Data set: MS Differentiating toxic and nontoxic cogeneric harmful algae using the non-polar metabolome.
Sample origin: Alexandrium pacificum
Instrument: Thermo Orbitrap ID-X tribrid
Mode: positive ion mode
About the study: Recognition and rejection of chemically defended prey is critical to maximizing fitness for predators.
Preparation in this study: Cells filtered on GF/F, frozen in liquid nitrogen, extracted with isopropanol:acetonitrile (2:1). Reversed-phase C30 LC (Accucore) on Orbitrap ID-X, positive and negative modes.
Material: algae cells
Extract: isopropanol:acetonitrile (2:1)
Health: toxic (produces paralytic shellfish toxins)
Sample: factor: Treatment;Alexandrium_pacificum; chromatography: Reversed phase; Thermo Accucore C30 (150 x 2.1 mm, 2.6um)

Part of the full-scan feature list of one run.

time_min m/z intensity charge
2.19 383.316 2.0e6 1
2.19 559.382 1.8e6 -
2.19 435.395 1.8e6 1
2.19 626.499 1.7e6 1
2.19 598.504 1.6e6 -
2.19 568.457 1.5e6 -
2.19 603.408 1.5e6 -
2.19 702.536 1.3e6 -
2.19 642.494 1.3e6 -
2.19 586.468 1.2e6 -
2.19 656.510 1.2e6 1
2.19 353.389 1.1e6 -
2.19 582.473 1.0e6 1
2.19 624.483 9.6e5 -
2.19 710.557 9.5e5 -
2.19 668.546 9.5e5 -
2.19 668.510 9.0e5 -
2.19 558.473 9.0e5 -
2.19 712.536 8.6e5 -
2.19 682.525 8.5e5 -
2.19 347.294 8.1e5 -
2.19 672.505 8.0e5 1
2.19 481.389 7.5e5 -
2.19 666.531 7.2e5 -
2.20 609.198 4.3e6 1
2.20 669.256 3.9e6 1
2.20 1217.389 2.1e6 1
2.20 980.558 2.0e6 1
2.20 612.484 1.5e6 -
2.21 311.258 3.8e6 1
2.21 510.400 2.1e6 1
2.21 356.316 1.2e6 -
2.21 515.355 1.1e6 -
2.21 465.394 1.0e6 1
2.21 614.484 8.3e5 -
2.21 584.416 3.7e6 1
2.21 466.374 1.9e6 -
2.21 868.509 1.8e6 1
2.21 433.274 7.1e5 -
2.22 351.253 3.0e6 1
2.22 367.321 2.6e6 1
2.22 510.452 1.8e6 1
2.22 412.379 1.8e6 -
2.22 423.347 1.7e6 1
2.22 468.405 1.4e6 1
2.22 552.499 1.4e6 -
2.22 471.329 9.8e5 -
2.22 570.458 9.7e5 -
2.22 615.405 9.4e5 1
2.22 700.536 8.8e5 -
2.22 735.552 7.0e5 -
2.22 524.431 6.8e5 -
2.22 630.494 6.8e5 -
2.23 484.436 4.8e6 1
2.23 540.462 1.9e6 -
2.23 454.426 1.7e6 1
2.23 526.431 1.2e6 -
2.23 894.573 1.1e6 1
2.23 427.303 9.2e5 -
2.23 422.348 9.2e5 -
2.23 495.404 8.9e5 -
2.23 530.442 8.7e5 -
2.23 430.389 8.1e5 -
2.23 728.567 7.2e5 -
2.24 439.378 4.2e6 1
2.24 442.389 3.7e6 -
2.24 456.405 3.6e6 1
2.24 470.420 2.5e6 1
2.24 772.521 1.4e6 -
2.24 882.609 1.2e6 1
2.24 639.531 1.1e6 -
2.24 684.541 9.4e5 -
2.24 1729.149 8.8e5 1
2.24 878.578 8.6e5 -
2.24 447.345 7.3e5 -
2.25 526.483 1.8e6 1
2.25 774.552 1.5e6 1
2.25 868.557 1.5e6 1
2.25 680.473 1.5e6 -
2.25 461.360 1.5e6 1
2.25 592.388 1.4e6 -
2.25 486.415 1.2e6 1
2.25 756.457 1.1e6 1
2.25 482.405 1.1e6 -
2.25 469.389 8.4e5 -
2.25 455.373 7.0e5 -
2.25 756.562 7.0e5 -
2.26 896.588 2.5e6 1
2.26 554.176 1.7e6 -
2.26 816.490 1.5e6 1
2.26 500.431 1.3e6 -
2.26 371.101 1.3e6 -
2.26 541.466 9.0e5 -
2.26 740.568 8.2e5 1
2.27 437.363 1.3e6 -
2.27 472.400 1.3e6 -
2.27 676.500 1.2e6 -
2.27 647.441 1.1e6 -
2.27 628.515 1.0e6 -
2.27 443.392 9.9e5 -
